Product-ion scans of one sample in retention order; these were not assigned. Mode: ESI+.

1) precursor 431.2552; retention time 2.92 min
162.0591:100 282.0316:42 120.0853:38 86.1018:35 208.0640:22 129.1064:20 217.1206:20 147.1169:18 136.0798:17 190.0536:17 70.0713:16 143.1213:15 229.1577:15 187.1472:14 264.0217:13 157.1373:13 173.1325:12 72.0872:12 223.1104:12 130.0910:11 203.1054:10 110.0748:10

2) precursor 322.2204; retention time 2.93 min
278.2255:100 151.1269:97 280.2042:39 235.1830:37 276.2087:22 279.2289:13 234.2000:13 86.1011:11 110.0763:11 120.0852:11 152.1303:10 162.0591:9 236.2151:9 236.1880:8 130.0911:8 129.1076:7 219.1910:7 164.1344:6 136.0802:6 281.2085:6 278.1339:6 175.1206:6

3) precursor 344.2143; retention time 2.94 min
86.1015:100 129.1060:52 262.1425:46 147.1166:44 130.0896:37 84.0858:34 141.1071:33 186.1267:31 72.0868:27 169.1006:22 199.1821:21 110.0762:21 127.0912:20 70.0710:19 162.0581:18 200.1420:18 152.0761:17 201.1262:16 155.1227:16 116.0739:15 173.1313:14 183.1158:13

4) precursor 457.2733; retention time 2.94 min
245.1159:100 86.1014:23 70.0709:20 185.1682:16 162.0588:16 136.0797:12 246.1200:11 129.1060:10 358.2110:8 229.1564:7 72.0865:6 187.1480:6 110.0757:6 173.1317:6 175.1219:6 369.1807:6 155.0847:5 187.1115:5 230.1165:5 147.1165:5 201.1265:5 120.0847:5

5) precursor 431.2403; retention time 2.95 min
229.1572:100 162.0587:91 86.1017:76 136.0798:68 110.0751:62 223.1112:47 143.1216:47 120.0843:46 147.1171:46 129.1054:42 282.0338:40 70.0712:36 130.0906:30 157.1379:30 156.0811:29 187.1473:26 215.1419:22 72.0867:21 171.1174:21 227.1073:21 173.1331:20 155.0851:20

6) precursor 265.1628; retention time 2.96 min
120.0851:100 72.0864:26 116.0752:10 166.0902:10 103.0585:8 121.0876:7 177.0586:7 145.0330:7 70.0703:4 86.1019:4 110.0754:4 104.0573:3 149.0638:3 91.0582:2 221.0600:2 61.0168:2 84.0863:2 131.0536:2 130.0688:2 247.0741:2 167.0898:1 136.0776:1

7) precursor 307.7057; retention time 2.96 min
244.1691:100 86.1013:94 175.1228:90 147.1164:80 187.1479:79 301.1898:78 127.0909:77 272.1753:57 72.0867:52 130.0905:48 84.0860:47 129.1060:47 70.0704:45 110.0752:38 120.0845:36 155.0854:36 201.1262:22 116.0748:21 305.1587:21 226.1571:20 183.1178:18 128.1114:17

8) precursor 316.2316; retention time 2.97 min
277.1327:100 259.1226:40 86.1017:38 302.1272:34 231.0793:31 171.1529:25 72.0866:21 173.1320:20 284.1175:17 147.1170:13 110.0765:13 233.1414:11 187.1478:11 84.0857:11 129.1065:10 130.0908:10 120.0849:8 150.0600:7 159.1166:6 217.1580:6 187.0899:6 116.0763:6

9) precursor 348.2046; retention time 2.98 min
86.1018:100 173.1321:55 136.0806:43 110.0757:39 72.0864:34 129.1063:32 171.1523:29 120.0845:27 130.0906:25 147.1174:23 162.0595:23 84.0867:21 215.1434:20 143.1222:18 150.0609:18 175.1232:17 158.0968:16 141.1059:16 70.0712:15 187.1453:14 159.0949:14 116.0761:14

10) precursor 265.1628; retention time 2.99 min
120.0851:100 72.0865:33 166.0902:13 116.0752:10 103.0586:8 121.0879:8 70.0709:3 86.1021:2 131.0532:2 149.0636:2 110.0757:2 73.0897:2 91.0594:2 221.0571:2 177.0630:2 104.0604:2 84.0861:1 146.0636:1 247.0737:1

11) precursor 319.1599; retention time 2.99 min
277.1319:100 302.1272:35 259.1212:33 231.0795:33 86.1012:23 284.1171:18 110.0752:15 278.1349:13 159.1169:12 173.1322:10 233.1421:10 136.0804:9 132.0489:9 150.0597:8 151.1262:8 130.0908:8 120.0853:8 187.1469:6 156.0805:6 84.0861:6 147.1171:6 129.1050:6

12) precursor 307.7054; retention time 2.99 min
86.1011:100 175.1224:99 110.0755:73 129.1061:54 244.1688:47 301.1890:44 127.0909:44 70.0708:43 272.1755:40 120.0854:39 130.0908:38 84.0860:38 264.2107:37 84.0489:31 147.1165:29 221.1664:28 187.1476:26 158.0966:26 116.0754:24 72.0854:22 183.1171:22 102.0598:21

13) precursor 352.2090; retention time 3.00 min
86.1016:100 136.0794:51 143.1221:45 173.1320:35 201.1269:28 129.1063:26 165.0580:25 182.0853:23 187.1472:21 156.1064:17 130.0902:12 84.0866:12 147.1172:12 110.0755:12 175.1228:10 261.1570:10 193.1007:9 239.1061:8 158.0963:7 120.0854:7 215.1413:7 128.1108:7

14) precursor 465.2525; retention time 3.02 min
169.1371:100 305.1852:78 129.1064:53 227.1051:50 197.1322:49 104.0567:47 130.0899:46 136.0796:45 120.0854:43 70.0713:43 204.1367:41 86.1013:40 199.1116:35 147.1164:34 399.7227:28 84.0857:26 268.1684:26 110.0756:24 171.1543:24 187.1108:24 328.1604:23 141.1067:23

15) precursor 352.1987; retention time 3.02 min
86.1013:100 136.0794:63 129.1068:35 165.0588:34 143.1224:33 182.0855:31 110.0759:21 175.1226:21 173.1331:20 84.0859:19 201.1268:18 130.0916:18 187.1481:16 147.1173:15 70.0711:15 120.0847:14 158.0969:12 193.1010:12 239.1065:11 248.1399:10 159.0942:10 141.1068:10

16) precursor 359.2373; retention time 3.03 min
183.1164:100 182.1329:60 86.1012:59 129.1067:37 84.0494:36 196.1493:35 138.0955:35 197.1329:35 200.1421:31 120.0855:28 155.1231:25 201.1271:23 110.0759:22 84.0864:22 136.0795:21 129.0709:20 130.0895:19 72.0865:18 341.2207:17 70.0707:16 175.1226:15 83.0659:15

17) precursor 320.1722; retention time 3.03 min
159.1169:100 86.1015:50 143.1219:47 277.1320:24 136.0796:23 114.0955:20 150.0620:17 72.0864:16 110.0757:14 156.0813:11 120.0860:10 160.1200:9 129.1071:9 231.0796:9 133.0354:8 259.1224:8 84.0868:8 130.0901:7 302.1272:7 173.1314:6 119.0550:6 104.0576:6

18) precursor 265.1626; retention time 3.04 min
120.0853:100 116.0749:24 72.0865:12 103.0593:10 121.0873:8 70.0712:7 110.0761:6 166.0889:5 86.1018:3 175.1233:2 93.0750:2 91.0577:2 84.0861:2 104.0617:2 129.1060:2 146.0638:2 105.0492:1 117.0760:1 136.0799:1 159.0942:1 122.0767:1 132.0840:1

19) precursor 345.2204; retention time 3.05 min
141.1059:100 186.1276:99 86.1017:88 127.0911:81 169.1006:55 129.1061:41 130.0900:35 147.1160:35 84.0860:34 152.0753:33 110.0761:30 72.0864:28 201.1261:27 330.1204:27 136.0808:23 200.1416:23 120.0847:22 159.0952:21 173.0958:21 183.1160:21 175.1227:19 244.1677:18

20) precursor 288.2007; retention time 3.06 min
129.1063:100 72.0863:28 86.1017:23 143.1220:13 120.0847:9 132.1060:6 157.1010:6 130.1098:5 110.0757:5 84.0866:4 116.0739:3 130.0907:3 70.0717:3 147.1176:3 175.1234:2 107.0530:2 231.1711:2 159.0945:2 73.0884:1 132.0828:1 136.0782:1 156.0822:1

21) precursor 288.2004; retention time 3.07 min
129.1064:100 72.0863:31 86.1012:21 143.1227:9 120.0853:6 132.1071:6 130.1082:5 157.1014:5 110.0756:4 130.0918:4 84.0864:3 147.1168:3 136.0790:2 175.1230:2 116.0758:2 70.0714:2 73.0903:2 170.0993:2 159.0959:1 130.0682:1 87.1044:1 132.0861:1

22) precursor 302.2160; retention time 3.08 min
143.1220:100 72.0863:36 86.1017:27 110.0756:9 171.1158:7 132.1061:6 157.1377:6 147.1163:6 84.0859:6 231.1737:5 129.1063:5 120.0851:5 195.0951:4 136.0801:4 144.1237:4 130.0901:4 175.1239:3 156.0803:3 100.0803:3 70.0714:2 141.1054:2 189.1265:2

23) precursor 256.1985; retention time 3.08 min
238.1835:100 220.1730:60 120.0850:15 239.1862:10 225.0569:9 84.0864:9 110.0763:9 221.1754:7 192.1795:6 86.1010:5 124.1169:5 94.0699:5 96.0858:4 108.0856:4 132.0501:4 110.1001:4 122.1008:3 130.0914:3 103.0578:3 218.1182:3 218.1534:3 199.0792:3

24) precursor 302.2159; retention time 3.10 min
143.1218:100 86.1015:53 72.0864:50 110.0763:20 157.1374:16 120.0847:15 132.1062:13 130.0909:12 129.1059:11 84.0858:10 136.0805:9 147.1171:8 195.0930:8 116.0746:7 175.1218:7 231.1744:7 171.1158:7 203.1424:6 158.0962:5 70.0706:5 84.0492:4 118.0898:4

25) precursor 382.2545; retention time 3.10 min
110.0758:100 223.1588:58 178.1370:53 173.1320:45 86.1013:24 136.0797:22 251.1532:14 120.0848:10 138.0702:9 224.1620:8 111.0786:7 129.1068:6 165.0574:5 182.0855:5 179.1406:5 130.0910:5 201.1254:5 147.1153:4 174.1355:4 84.0858:4 206.1321:4 93.0485:4

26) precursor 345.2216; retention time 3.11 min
187.1108:100 86.1018:61 212.0950:46 72.0862:43 169.1010:41 166.0897:40 141.1067:39 129.1061:38 229.1217:28 142.0902:28 127.0904:22 186.1275:22 110.0762:22 84.0861:22 147.1165:19 120.0850:16 70.0712:15 200.1435:15 132.1047:15 201.1271:14 246.1477:14 130.0900:14

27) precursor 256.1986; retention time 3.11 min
238.1827:100 220.1732:53 110.0758:19 84.0866:17 120.0844:16 225.0572:12 239.1847:10 221.1752:7 86.1011:7 199.0803:6 129.1067:6 130.0916:5 112.1154:5 236.1666:4 105.0708:4 147.1171:4 108.0847:4 96.0862:4 82.0707:4 175.1212:4 198.1533:3 136.1159:3

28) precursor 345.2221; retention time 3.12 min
187.1117:100 86.1017:54 141.1062:42 72.0868:40 142.0909:37 129.1069:35 212.0948:31 166.0901:28 169.1010:27 127.0906:22 84.0862:22 110.0754:20 229.1221:20 147.1170:16 120.0844:15 201.1277:15 130.0908:14 132.1054:14 246.1468:12 136.0800:11 200.1414:11 188.1145:10

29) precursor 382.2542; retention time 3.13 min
110.0756:100 223.1591:52 178.1377:41 146.0644:38 136.0800:30 86.1018:29 192.0687:26 173.1319:24 251.1523:20 120.0848:16 129.1060:11 111.0786:11 147.1164:9 175.1219:8 224.1621:8 156.0815:8 130.0913:8 179.1415:7 143.1225:7 84.0864:6 201.1287:6 158.0976:5

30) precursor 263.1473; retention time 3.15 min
120.0853:100 116.0750:22 103.0589:13 121.0874:7 234.1277:7 70.0716:7 86.1011:4 110.0760:3 84.0863:3 130.0893:3 203.0849:2 150.0592:2 129.1057:2 131.0538:2 93.0733:2 147.1168:2 130.0718:1 113.0759:1 143.1212:1 146.0649:1 104.0614:1 72.0883:1

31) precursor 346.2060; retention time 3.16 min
201.1275:100 187.1120:96 86.1017:81 72.0867:56 120.0854:55 132.1066:51 141.1066:44 247.1322:41 169.1007:39 142.0907:35 129.1057:32 84.0865:30 166.0905:29 155.1220:26 212.0945:24 130.0897:22 110.0749:21 147.1171:21 136.0802:19 229.1218:19 175.1228:19 215.1061:18

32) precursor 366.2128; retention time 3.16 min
86.1015:100 157.1376:74 136.0800:60 263.1420:51 120.0855:46 110.0757:45 70.0712:38 129.1057:30 147.1158:24 156.0813:19 158.0985:17 165.0571:17 201.1287:16 84.0854:15 146.0634:15 182.0861:14 159.0816:13 130.0901:12 153.1055:11 185.1322:11 143.1218:11 157.1052:10

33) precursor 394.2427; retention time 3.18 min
86.1013:100 185.1684:71 279.1371:47 120.0849:41 136.0803:30 182.0846:21 70.0708:18 72.0866:18 165.0587:17 213.1639:14 281.1525:11 129.1056:10 110.0756:9 181.0999:8 146.0644:8 147.1174:8 130.0913:7 84.0863:7 280.1370:7 186.1714:7 215.1430:7 87.1043:6

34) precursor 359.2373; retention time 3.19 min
86.1020:100 243.1374:59 201.1260:57 72.0860:56 132.1060:50 197.1336:50 242.1533:34 247.1143:30 110.0757:29 143.1223:29 129.1075:27 183.1173:27 84.0494:25 116.0742:24 120.0848:24 185.1703:23 102.0594:21 136.0797:20 215.1445:18 146.0641:17 130.0903:17 229.1207:17

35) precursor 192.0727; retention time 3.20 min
146.0641:100 128.0537:50 132.0484:19 147.0674:7 118.0693:6 129.0541:5 104.0542:2 91.0589:2 133.0522:1

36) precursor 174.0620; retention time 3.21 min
128.0537:100 146.0643:79 132.0486:31 129.0514:15 104.0541:12 91.0586:9 118.0692:8 117.0624:6 105.0506:6 147.0670:4 133.0507:3 77.0453:2 95.0544:2 130.0648:2 103.0581:2 75.0291:2 101.0440:2 119.0626:1 132.0109:1

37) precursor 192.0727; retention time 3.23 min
146.0641:100 128.0536:51 132.0485:19 147.0676:7 118.0693:5 129.0537:4 104.0539:3 91.0591:2 117.0619:1 133.0515:1

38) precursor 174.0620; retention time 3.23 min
128.0539:100 146.0639:71 132.0485:36 129.0546:14 118.0698:11 104.0535:9 91.0580:9 147.0681:8 119.0543:3 133.0521:3 105.0479:3 130.0405:2

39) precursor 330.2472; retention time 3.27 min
86.1017:100 185.1687:51 72.0861:32 136.0804:28 110.0765:24 70.0713:21 231.1746:18 120.0847:17 147.1170:16 229.1586:12 169.1374:12 129.1069:12 130.0905:11 215.1435:10 201.1241:9 84.0859:9 217.1579:9 146.0647:8 197.1335:8 173.1322:8 141.1061:7 213.1634:7

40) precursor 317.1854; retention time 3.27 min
86.1014:100 129.1067:68 120.0853:56 110.0746:47 70.0707:45 147.1170:44 118.0729:44 175.0802:43 244.1670:42 123.0486:37 84.0868:34 137.0643:30 130.0900:26 169.1365:25 136.0801:23 279.1406:21 149.0640:20 143.1222:19 104.0578:19 266.0364:18 132.1041:16 159.0942:16

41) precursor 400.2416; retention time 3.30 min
120.0849:100 129.1062:54 86.1017:54 201.1265:30 215.1423:29 110.0750:28 173.1319:20 143.1216:19 191.1221:19 84.0863:18 136.0803:17 70.0710:17 72.0863:17 147.1163:14 240.1371:14 169.1013:13 157.1386:13 173.0962:11 187.1473:11 141.1057:10 130.0906:10 175.1198:9

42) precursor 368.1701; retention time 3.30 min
159.0959:100 136.0802:41 144.0852:35 120.0850:32 110.0759:26 132.0849:26 166.0901:23 130.0695:23 173.1325:21 86.1019:20 170.0641:19 162.0591:18 187.1474:15 130.0892:12 129.1063:11 128.1104:10 267.1375:10 147.1177:10 160.0995:9 72.0862:9 74.0665:8 156.0812:7

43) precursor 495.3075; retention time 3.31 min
466.2727:100 478.2724:46 421.2141:41 155.1220:39 467.2751:34 452.2563:30 225.0947:28 112.1167:26 350.1771:19 479.2747:16 129.1427:16 100.0802:15 253.0894:12 422.2174:11 453.2609:11 229.2048:11 271.0991:10 84.0857:9 136.0799:9 213.0945:9 187.1484:8 324.1621:8

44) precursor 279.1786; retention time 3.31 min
86.1016:100 120.0852:94 166.0903:12 121.0884:6 69.0755:5 103.0594:4 87.1048:4 110.0750:3 159.0977:3 167.1104:2 146.0643:2 84.0873:2 131.0523:2 149.0669:2 130.0906:2 132.0862:1 167.0893:1 129.1073:1 107.0546:1 170.0628:1 93.0758:1

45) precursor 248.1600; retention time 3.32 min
225.0945:100 155.1218:56 112.1165:22 84.0866:17 107.0535:14 226.0973:14 210.0708:13 91.0599:12 113.0758:11 131.0541:10 120.0615:9 119.0528:8 103.0585:8 179.0885:8 182.0755:6 129.1423:6 104.0665:5 211.0766:5 197.1001:5 229.2049:4 207.0851:4 156.1258:4

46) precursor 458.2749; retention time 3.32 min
206.1213:100 222.1157:98 136.0798:27 86.1015:20 277.1955:19 441.2404:19 221.1312:18 205.1369:17 293.1895:17 223.1194:17 294.2202:14 207.1234:14 276.2104:14 292.2049:12 107.0536:11 123.0482:11 120.0856:11 310.2148:11 165.0587:10 229.1572:9 173.1323:9 72.0870:9

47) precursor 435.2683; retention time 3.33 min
185.1688:100 86.1016:96 227.1057:95 199.1117:89 204.1382:67 318.1800:58 129.1071:40 329.1852:38 301.1537:35 431.2628:32 215.1421:28 147.1169:26 72.0869:25 340.1909:24 120.0852:23 70.0712:22 130.0905:20 84.0862:19 173.1317:16 136.0790:16 283.1428:16 329.6867:15

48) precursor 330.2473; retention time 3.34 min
171.1531:100 72.0867:89 231.1733:21 86.1012:20 132.1067:14 199.1472:12 120.0848:9 110.0761:8 172.1564:8 185.1690:8 173.1321:6 84.0853:5 129.1065:5 136.0801:3 73.0904:3 240.1064:3 268.0988:3 147.1173:3 130.0912:3 70.0720:3 175.1226:2 169.1369:2

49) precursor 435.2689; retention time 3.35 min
86.1016:100 185.1687:99 227.1056:93 199.1110:83 204.1378:69 318.1792:52 129.1066:47 120.0849:31 431.2630:30 301.1530:30 215.1419:29 147.1169:28 329.1847:28 70.0709:24 72.0866:22 340.1879:20 130.0905:20 283.1429:16 84.0860:15 141.1061:14 136.0791:14 228.1093:13

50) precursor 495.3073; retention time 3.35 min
466.2719:100 478.2711:42 421.2137:39 467.2759:37 155.1213:36 452.2570:32 225.0941:24 279.1364:24 112.1164:23 350.1769:17 100.0802:16 129.1429:15 479.2742:15 187.1478:14 422.2163:13 120.0852:13 253.0891:12 136.0794:11 453.2610:11 86.1013:9 271.0972:9 213.0934:9

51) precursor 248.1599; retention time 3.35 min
225.0939:100 155.1218:58 112.1163:25 84.0858:20 210.0706:19 107.0533:16 131.0538:13 226.0973:13 103.0577:11 91.0594:11 113.0754:11 110.0755:10 182.0746:9 104.0670:8 120.0596:7 119.0532:7 120.0843:6 207.0858:6 197.0985:6 179.0891:5 229.2030:5 129.1417:4

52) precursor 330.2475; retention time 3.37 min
173.1324:100 86.1013:53 171.1526:28 72.0863:25 128.1114:16 110.0748:8 136.0793:7 120.0848:6 132.1060:5 130.0897:5 174.1365:5 231.1738:5 129.1080:5 201.1274:4 199.1468:3 84.0862:3 147.1146:3 175.1230:3 69.0756:2 159.0960:2 70.0698:2 143.1242:2

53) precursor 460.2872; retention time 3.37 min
136.0798:100 206.1210:84 86.1015:67 120.0848:61 222.1153:56 458.2675:53 247.1138:45 130.0909:35 441.2392:30 173.1319:30 187.1475:29 197.1327:25 129.1067:22 70.0709:20 249.1628:19 173.0958:19 72.0866:19 201.1258:17 185.1686:17 215.1441:17 229.1566:16 293.1898:16

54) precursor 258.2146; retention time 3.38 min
240.1986:100 222.1890:37 241.2017:11 95.0896:5 223.1935:4 81.0747:4 70.0715:3 120.0850:2 110.0774:2 98.1027:2 147.1227:2 109.1053:2 84.0850:2 119.0885:1 121.1039:1 93.0750:1 105.0740:1 123.0858:1 86.1008:1 96.0868:1 123.1224:1 212.1663:1

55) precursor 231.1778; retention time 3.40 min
72.0864:100 86.1008:15 132.1053:11 110.0764:6 73.0900:5 84.0864:4 120.0859:4 93.0744:4 103.0577:3 70.0701:3 107.0513:3 209.0436:3 149.0614:3 129.0735:3

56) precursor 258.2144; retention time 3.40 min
240.1988:100 222.1892:34 241.2015:8 110.0753:6 120.0847:6 223.1907:6 95.0903:5 70.0721:3 81.0756:3 91.0593:2 242.2051:2 123.1198:2 147.1226:2 212.1669:2 256.1965:2 84.0866:2 121.0700:2 121.1045:2 223.1563:2 119.0907:1 130.0705:1 79.0595:1

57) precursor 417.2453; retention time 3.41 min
86.1013:100 120.0852:54 110.0755:38 143.1226:35 136.0793:35 72.0862:28 175.1235:26 172.0753:25 158.0966:25 157.1384:25 171.1166:24 129.1058:21 173.1329:19 177.1065:16 127.0549:16 147.1166:16 215.1155:16 185.1684:16 201.1264:13 202.1115:13 215.1425:13 144.0808:12

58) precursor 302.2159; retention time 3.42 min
86.1015:100 143.1219:91 132.1058:19 189.1267:6 87.1047:6 144.1257:5 69.0757:4 171.1164:4 120.0843:4 75.0610:2 110.0755:2 218.1587:2 133.1088:2 107.0534:2 102.0959:2 84.0855:1 123.1210:1 159.0948:1 147.1156:1 202.1110:1

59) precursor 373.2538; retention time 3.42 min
196.1479:100 86.1016:98 197.1320:91 214.1588:44 132.1063:34 242.1528:33 84.0497:29 129.0696:28 152.1107:19 169.1376:18 224.1423:17 141.0698:17 83.0655:16 355.2372:16 101.0753:16 120.0843:15 243.1376:14 198.1353:12 110.0760:11 157.1382:10 129.1049:9 136.0806:9

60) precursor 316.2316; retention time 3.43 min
86.1015:100 157.1377:50 188.0740:33 132.1050:17 146.0643:14 203.1435:12 287.1174:11 120.0844:11 159.0949:10 110.0763:10 175.1227:10 269.1084:8 70.0706:8 158.1407:7 305.1286:7 170.0637:6 136.0796:6 185.1310:6 132.0880:6 251.1003:5 87.1046:4 130.0690:4

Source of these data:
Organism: Mus musculus
Acquired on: impact
Time: day 24 post-infection
Infection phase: post
Health: healthy
Method: LC-MS C18 positive ESI, maXis Impact
Treatment: uninfected control
Extract: 50% methanol
Latitude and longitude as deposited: 32.84 N, 117.26 W
Material: feces
Tags: Chagas, fecal, Trypanosoma cruzi
Accession: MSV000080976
